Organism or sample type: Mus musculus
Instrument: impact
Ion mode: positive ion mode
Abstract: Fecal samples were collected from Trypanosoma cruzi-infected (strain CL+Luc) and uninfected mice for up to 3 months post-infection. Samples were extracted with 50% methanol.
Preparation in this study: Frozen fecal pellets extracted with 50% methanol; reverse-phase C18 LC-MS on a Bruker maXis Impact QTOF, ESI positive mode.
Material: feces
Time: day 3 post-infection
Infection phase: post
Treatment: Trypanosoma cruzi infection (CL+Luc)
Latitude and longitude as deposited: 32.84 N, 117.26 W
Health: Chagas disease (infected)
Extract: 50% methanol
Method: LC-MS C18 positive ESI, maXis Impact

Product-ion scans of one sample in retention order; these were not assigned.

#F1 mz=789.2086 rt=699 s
strong (>30%): 789.209
medium (5-30%): 740.511
weak (<5%): 99.085 117.096 157.126 175.137 233.178 389.256 417.268 438.290 446.286 447.295 475.305 504.330 525.354 533.344 679.461 740.176

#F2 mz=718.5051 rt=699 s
strong (>30%): 117.095 175.137 186.127 233.179 380.248 389.251 409.268 438.291 447.293 467.312 496.330 505.335 525.352 554.375 563.377 621.418 679.459 714.978

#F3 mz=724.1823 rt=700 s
strong (>30%): 117.096 175.136 186.128 380.249 389.253 409.270 438.290 447.295 467.311 467.813 496.331 496.833 505.336 525.352 554.374 563.376 621.419 679.461

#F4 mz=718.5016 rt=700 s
strong (>30%): 117.095 175.137 233.178 313.201 380.249 389.254 409.270 409.771 438.291 447.294 467.311 496.333 505.335 525.351 563.378 621.421 679.460 714.978

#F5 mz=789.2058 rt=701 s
strong (>30%): 789.207
medium (5-30%): 740.514
weak (<5%): 99.084 115.081 117.095 157.126 409.268 417.267 438.294 446.287 447.294 467.308 475.312 496.330 562.366 679.459 737.500 740.843

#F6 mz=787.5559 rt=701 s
strong (>30%): 99.085 117.095 175.137 438.294 446.287 447.290 467.310 475.307 504.328 562.369 591.395 621.423 679.456 737.498 740.171 740.512 740.839 753.494

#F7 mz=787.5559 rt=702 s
strong (>30%): 99.085 117.095 175.136 380.247 405.244 417.263 447.292 467.309 475.311 504.331 505.332 525.351 533.352 562.366 621.416 737.499 740.169 740.507

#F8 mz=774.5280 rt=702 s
strong (>30%): 774.530
medium (5-30%): 453.293 725.495 725.832 726.166
weak (<5%): 117.095 175.136 226.955 395.255 438.291 447.297 467.312 482.315 496.333 511.336 540.354 726.495 755.183

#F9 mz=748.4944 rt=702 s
strong (>30%): 725.498 725.832 726.166 726.501
medium (5-30%): 726.834 727.168 744.842 745.177 745.512 745.847 746.181

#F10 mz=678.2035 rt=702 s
strong (>30%): 678.201
medium (5-30%): 380.244 389.247 409.271 438.288 438.790 447.291 467.310 496.330 525.352 525.851 547.361 554.374 578.375 621.415 665.422 675.456 676.456

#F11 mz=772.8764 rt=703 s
strong (>30%): 117.095 226.952 453.291 467.312 482.319 511.333 525.350 540.357 554.373 725.498 725.833 726.167 769.521 769.856
medium (5-30%): 409.265 424.270 438.290 737.500

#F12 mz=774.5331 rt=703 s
strong (>30%): 774.533
medium (5-30%): 482.317 725.503 725.835 726.170
weak (<5%): 117.097 175.136 409.270 424.275 438.287 447.294 453.297 467.312 482.819 496.339 511.336 726.501 737.502

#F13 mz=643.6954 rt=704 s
strong (>30%): 117.096 177.117 424.271 431.277 467.311 496.334 518.341 640.413 640.914 641.423 641.676 641.935
medium (5-30%): 374.235 380.746 402.263 453.295 460.807 533.347

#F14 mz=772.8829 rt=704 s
strong (>30%): 117.096 157.126 175.137 226.955 409.271 424.276 438.290 453.296 453.796 467.311 679.460 725.500 725.833 726.172 726.504 737.504 769.521 769.861

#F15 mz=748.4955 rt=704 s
strong (>30%): 725.502 725.835 726.170 726.503 744.846 745.181 745.514
medium (5-30%): 726.839 727.173 745.847 746.186

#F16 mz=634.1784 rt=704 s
strong (>30%): 226.956 634.179
medium (5-30%): 158.968 373.239 424.274 554.375 630.674 630.930 631.171 631.405 632.404
weak (<5%): 87.051 90.983 117.095 438.293 467.309 468.317 631.674

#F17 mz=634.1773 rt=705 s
strong (>30%): 634.179
medium (5-30%): 90.983 158.969 226.954 447.289 630.676 631.401 632.409
weak (<5%): 424.277 438.288 449.275 461.290 489.320 496.334 569.885 630.429 630.928 631.186

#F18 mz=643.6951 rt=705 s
strong (>30%): 175.138 409.273 438.290 467.315 483.309 496.330 548.366 640.410 640.912 641.426 641.927
medium (5-30%): 431.277 433.278 453.298 497.330 583.397 599.387 642.181

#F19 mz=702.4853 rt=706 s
strong (>30%): 226.956 467.309 698.948 699.964 700.470 702.480
medium (5-30%): 117.095 133.091 215.151 233.178 409.268 438.293 447.294 468.297 496.335 621.419 699.460 700.226

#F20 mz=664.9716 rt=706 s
strong (>30%): 117.095 226.957 409.272 409.768 431.280 438.292 467.312 467.814 496.334 525.352 525.858 554.378 554.872 583.395 644.940 645.187 645.694 662.125

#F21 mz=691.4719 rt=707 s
strong (>30%): 688.955 689.208 689.457 689.716 691.468
medium (5-30%): 117.094 226.957 380.248 389.249 409.270 433.280 447.290 489.322 496.326 554.367 584.392 671.444 678.202

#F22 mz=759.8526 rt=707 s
strong (>30%): 759.855
medium (5-30%): 117.095 409.270 740.174 740.503
weak (<5%): 157.127 175.135 402.259 431.282 438.289 460.303 467.310 467.814 496.330 547.365 737.500 740.841 756.501

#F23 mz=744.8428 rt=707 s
strong (>30%): 725.497 725.831 726.167 741.178 744.842
medium (5-30%): 389.249 409.268 438.291 447.294 467.307 496.327 525.354 621.419 726.499 726.837 737.498 740.841 741.506

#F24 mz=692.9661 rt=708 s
strong (>30%): 692.965
medium (5-30%): 226.955 409.268 431.280 446.288 467.314 475.313 496.329 525.355 526.350 533.347 540.353 584.385 613.407 621.417 689.458 689.707 691.465

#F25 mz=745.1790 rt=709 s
strong (>30%): 725.495 725.830 726.164 745.178
medium (5-30%): 117.095 409.268 409.772 438.290 447.292 467.308 496.332 505.334 525.350 621.418 679.461 726.500 737.502 741.516

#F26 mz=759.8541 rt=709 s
strong (>30%): 759.854
medium (5-30%): 117.095 409.270 431.281 460.300 496.329
weak (<5%): 157.125 402.259 438.285 447.293 460.805 467.304 489.322 518.340 525.352 547.362 679.458 740.504

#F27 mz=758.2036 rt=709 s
strong (>30%): 117.095 175.136 431.279 433.277 438.289 460.301 467.310 489.323 518.342 525.350 547.360 563.373 621.413 679.461 737.501 740.169 755.178 755.514

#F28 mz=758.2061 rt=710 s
strong (>30%): 117.095 175.136 402.261 409.271 431.281 433.278 438.287 447.297 460.303 467.309 489.322 491.320 496.332 518.344 547.366 679.460 755.183 756.497

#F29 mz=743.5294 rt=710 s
strong (>30%): 725.497 725.835 740.173 740.508 740.843 741.180
medium (5-30%): 175.137 438.291 447.293 467.311 496.331 505.334 525.357 621.418 679.458 726.167 737.506 741.512

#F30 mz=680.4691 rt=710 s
strong (>30%): 677.221 677.406 677.955 678.203 678.418 678.453 678.709 680.464
medium (5-30%): 87.050 117.095 380.245 467.309 497.332 511.334 555.365 667.198 676.957 678.956

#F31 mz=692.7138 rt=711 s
strong (>30%): 692.715
medium (5-30%): 409.272 438.284 446.288 447.290 496.332 497.324 525.349 533.343 562.378 583.396 689.215 689.447
weak (<5%): 177.115 467.311 555.371 563.376 583.900

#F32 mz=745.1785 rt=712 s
strong (>30%): 745.180
medium (5-30%): 380.247 409.269 438.290 447.292 467.310 467.811 496.332 505.335 563.374 621.418 679.461 725.499 725.833 726.168 737.496
weak (<5%): 389.253 525.354

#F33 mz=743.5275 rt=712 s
strong (>30%): 409.268 438.290 725.499 725.833 726.167 740.174 740.507 740.844 741.178
medium (5-30%): 117.095 447.295 467.310 496.331 525.352 554.374 621.417 679.459 737.503

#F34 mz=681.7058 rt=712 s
strong (>30%): 681.707
medium (5-30%): 417.266 519.337 678.203 678.446
weak (<5%): 117.095 446.288 461.289 475.311 482.313 496.335 504.331 505.329 511.336 525.354 526.349 583.397 679.449

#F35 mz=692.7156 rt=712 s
strong (>30%): 692.715
medium (5-30%): 99.087 117.096 380.249 439.286 496.326 497.324 504.328 525.349 554.375
weak (<5%): 409.262 438.285 467.313 469.304 489.325 681.448 689.458 690.456

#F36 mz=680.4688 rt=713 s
strong (>30%): 117.095 677.407 677.468 677.958 678.200 678.414 678.455 680.465
medium (5-30%): 233.178 446.286 467.313 475.302 504.330 526.345 599.390 677.720 678.707 678.959

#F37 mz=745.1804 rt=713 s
strong (>30%): 745.180
medium (5-30%): 380.247 409.268 438.289 447.294 467.310 496.332 525.350 621.417 679.459 725.497 725.832 726.168 737.501
weak (<5%): 117.096 389.251 505.333 554.372

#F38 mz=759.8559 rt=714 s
strong (>30%): 759.856
medium (5-30%): 460.302
weak (<5%): 117.095 175.136 373.240 402.260 409.269 431.280 438.289 447.295 467.311 489.320 491.319 496.331 518.344 547.365 679.456 737.499

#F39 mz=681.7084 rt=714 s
strong (>30%): 681.708
medium (5-30%): 410.260 467.311
weak (<5%): 99.086 117.095 380.251 395.753 417.257 438.292 453.298 461.294 468.301 475.310 496.330 505.329 540.358 641.432 679.457

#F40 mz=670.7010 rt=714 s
strong (>30%): 670.701
medium (5-30%): 226.955 667.199 667.445 667.697
weak (<5%): 388.244 410.261 417.269 446.288 453.799 482.315 490.319 504.827 511.335 526.342 533.349 562.371 563.362

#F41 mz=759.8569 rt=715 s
strong (>30%): 759.856
medium (5-30%): 460.302
weak (<5%): 117.095 402.262 409.268 431.281 433.277 438.289 447.294 467.308 489.324 496.329 518.346 525.352 547.366 679.463 723.484 737.505

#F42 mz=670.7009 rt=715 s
strong (>30%): 670.702
medium (5-30%): 667.201 667.452 667.698
weak (<5%): 157.126 226.955 424.274 431.282 446.287 467.293 468.305 475.301 497.325 504.328 511.339 533.343 656.444 667.953

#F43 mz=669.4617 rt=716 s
strong (>30%): 226.954 665.956 666.209 666.457 666.710 666.954 667.196 667.451
medium (5-30%): 410.261 446.289 475.306 482.312 496.331 526.340 548.354 667.113 667.697 667.941

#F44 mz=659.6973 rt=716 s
strong (>30%): 656.193 659.697
medium (5-30%): 226.953 424.274 438.291 453.299 645.187 645.434 656.442 656.689 656.943
weak (<5%): 389.249 417.263 431.280 446.283 504.336 562.377 655.938

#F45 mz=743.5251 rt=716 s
strong (>30%): 117.095 175.136 380.246 389.252 409.268 438.289 447.293 467.308 467.809 496.329 505.333 525.353 554.373 563.374 621.417 679.457 737.499 740.499

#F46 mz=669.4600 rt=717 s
strong (>30%): 226.953 665.958 666.207 666.458 666.709 666.951 667.196 667.447
medium (5-30%): 158.969 395.252 417.262 431.283 475.302 504.328 526.338 591.389 667.695 667.796

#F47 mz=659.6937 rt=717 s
strong (>30%): 659.693
medium (5-30%): 226.955 424.278 533.345 644.924 656.186 656.438 656.689 656.941
weak (<5%): 446.288 453.292 467.304 482.312 540.356 547.361 583.404 655.939 657.191

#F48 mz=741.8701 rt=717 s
strong (>30%): 117.095 175.136 380.247 389.252 409.268 438.288 447.293 467.309 467.810 496.329 496.833 505.334 525.350 554.371 563.376 621.419 679.460 737.501

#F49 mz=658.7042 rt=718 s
strong (>30%): 655.937 656.189 656.438 656.690
medium (5-30%): 117.095 226.950 381.242 391.235 405.246 409.266 446.289 467.311 511.330 525.353 540.359 554.868 569.379 656.948

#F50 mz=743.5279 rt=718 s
strong (>30%): 117.095 175.137 380.248 389.251 409.269 438.289 447.294 467.310 467.811 496.329 505.336 525.352 554.371 563.377 621.420 679.459 737.501 740.499

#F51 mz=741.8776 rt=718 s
strong (>30%): 117.095 175.137 380.248 389.251 409.268 438.289 447.294 467.310 467.811 496.331 505.334 525.351 525.853 554.373 563.378 621.417 679.458 737.504

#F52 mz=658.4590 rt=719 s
strong (>30%): 226.953 467.311 655.934 656.192 656.442 656.692 656.940
medium (5-30%): 117.096 389.253 504.329 533.852 540.355 554.376 562.358 583.395 583.900 623.399 627.421

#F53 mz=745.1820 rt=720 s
strong (>30%): 745.182
medium (5-30%): 409.270 438.291 447.294 467.311 496.332 525.353 737.502
weak (<5%): 380.249 389.253 438.793 467.814 505.336 525.854 554.374 563.379 621.421 679.462

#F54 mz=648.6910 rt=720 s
strong (>30%): 645.191 645.440 648.691
medium (5-30%): 644.941 645.688 645.941 646.433 646.932
weak (<5%): 133.090 175.135 424.264 496.333 511.333 518.351 525.349 562.875 576.385 621.417

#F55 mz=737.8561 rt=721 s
strong (>30%): 117.096 157.127 175.137 186.128 380.250 389.253 409.271 438.291 447.294 467.310 496.335 496.835 505.336 525.356 554.375 563.378 621.420 679.461

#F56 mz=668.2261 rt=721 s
strong (>30%): 226.954 665.958 666.210 666.464 666.705
medium (5-30%): 117.095 158.969 389.249 438.295 447.292 467.304 489.331 496.330 496.830 511.337 525.348 563.377 583.397

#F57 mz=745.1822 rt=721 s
strong (>30%): 745.182
medium (5-30%): 380.248 409.270 438.289 447.295 467.311 496.332 505.334 525.354 621.419 679.461 737.504
weak (<5%): 389.252 438.792 467.814 525.853 554.375 563.379

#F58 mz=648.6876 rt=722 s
strong (>30%): 645.182 648.689
medium (5-30%): 90.980 446.282 467.308 511.338 547.368 634.430 645.434 645.684 645.928 646.428 646.930
weak (<5%): 117.096 389.252 417.263 431.286 505.337

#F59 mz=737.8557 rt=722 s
strong (>30%): 117.096 157.126 175.137 186.128 233.178 389.254 409.271 438.290 447.295 467.310 496.329 496.831 505.335 525.352 554.375 563.376 621.417 679.460

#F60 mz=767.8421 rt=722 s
strong (>30%): 744.848 745.181 745.515 745.848 764.525
medium (5-30%): 226.955 746.186 746.517 764.191 764.861 765.198 765.525
weak (<5%): 729.493 763.849

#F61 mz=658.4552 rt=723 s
strong (>30%): 117.096 175.138 216.920 419.263 438.287 446.291 467.311 489.321 496.330 525.347 554.374 554.876 555.363 562.368 583.391 655.944 656.190 656.444

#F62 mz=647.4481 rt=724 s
strong (>30%): 644.935 645.184 645.432 645.683
medium (5-30%): 216.926 375.238 409.266 417.271 467.307 489.327 504.332 519.333 525.352 540.352 548.357 583.394 583.918 634.432

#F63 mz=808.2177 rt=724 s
strong (>30%): 808.221
medium (5-30%): 117.095 175.138 446.285 447.296 467.310 496.334 504.327 621.418 737.505 744.843
weak (<5%): 233.179 388.246 409.268 475.309 533.352 591.395 795.540

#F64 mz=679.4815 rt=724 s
strong (>30%): 496.333 554.371 659.442 659.693 659.944 677.404
medium (5-30%): 117.094 175.137 313.200 380.250 389.254 409.272 438.290 525.354 525.851 563.369 583.393 641.436

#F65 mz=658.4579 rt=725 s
strong (>30%): 87.051 117.094 409.269 409.768 431.281 438.291 460.301 467.308 489.317 496.335 504.328 518.348 547.367 554.376 583.397 595.369 656.188 656.441

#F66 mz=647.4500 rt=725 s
strong (>30%): 175.136 417.262 438.294 447.300 467.308 475.310 489.323 497.316 644.930 645.184 645.438 645.694
medium (5-30%): 226.956 446.289 468.298 525.357 554.365 562.373

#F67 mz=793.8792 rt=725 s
strong (>30%): 793.879
medium (5-30%): 117.095 438.290 453.295 482.316 540.357 744.842 745.182 745.513
weak (<5%): 99.086 380.251 409.269 467.310 482.821 496.332 511.334 525.355 679.462

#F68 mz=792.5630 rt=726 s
strong (>30%): 99.086 117.096 175.137 380.248 424.273 438.291 447.294 453.295 467.312 482.317 505.338 511.838 540.360 598.398 737.497 744.844 745.184 745.514

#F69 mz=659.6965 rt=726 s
strong (>30%): 659.696
medium (5-30%): 117.096 496.335
weak (<5%): 366.230 380.247 409.266 425.265 438.288 454.283 467.313 489.318 505.333 512.330 525.355 554.373 570.375 583.394 621.419

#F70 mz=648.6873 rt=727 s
strong (>30%): 648.689
medium (5-30%): 453.297 646.428
weak (<5%): 371.244 380.247 402.253 431.286 438.290 446.286 467.310 475.311 489.325 511.334 525.358 645.185 645.445 645.692 646.928

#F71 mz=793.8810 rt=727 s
strong (>30%): 793.881
medium (5-30%): 117.095 453.296 482.321 511.337 540.357 744.846 745.184 745.518
weak (<5%): 175.137 419.264 438.289 447.296 467.311 496.332 525.356 569.375 767.518

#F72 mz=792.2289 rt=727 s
strong (>30%): 117.096 157.127 175.136 186.128 366.234 409.268 419.262 424.276 438.293 447.294 453.295 482.316 511.338 525.354 744.840 745.180 745.516 767.520

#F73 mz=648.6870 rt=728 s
strong (>30%): 648.689
medium (5-30%): 117.095 438.290 453.295 496.329
weak (<5%): 175.136 389.250 446.283 447.295 467.308 475.313 489.329 518.346 525.353 554.372 555.363 583.891 645.441

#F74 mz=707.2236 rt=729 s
strong (>30%): 707.222
medium (5-30%): 87.049 117.095 226.955 417.265 438.285 446.284 483.309 525.353 526.340 548.352 670.712 670.961 679.459 692.970 703.718 703.974 704.479
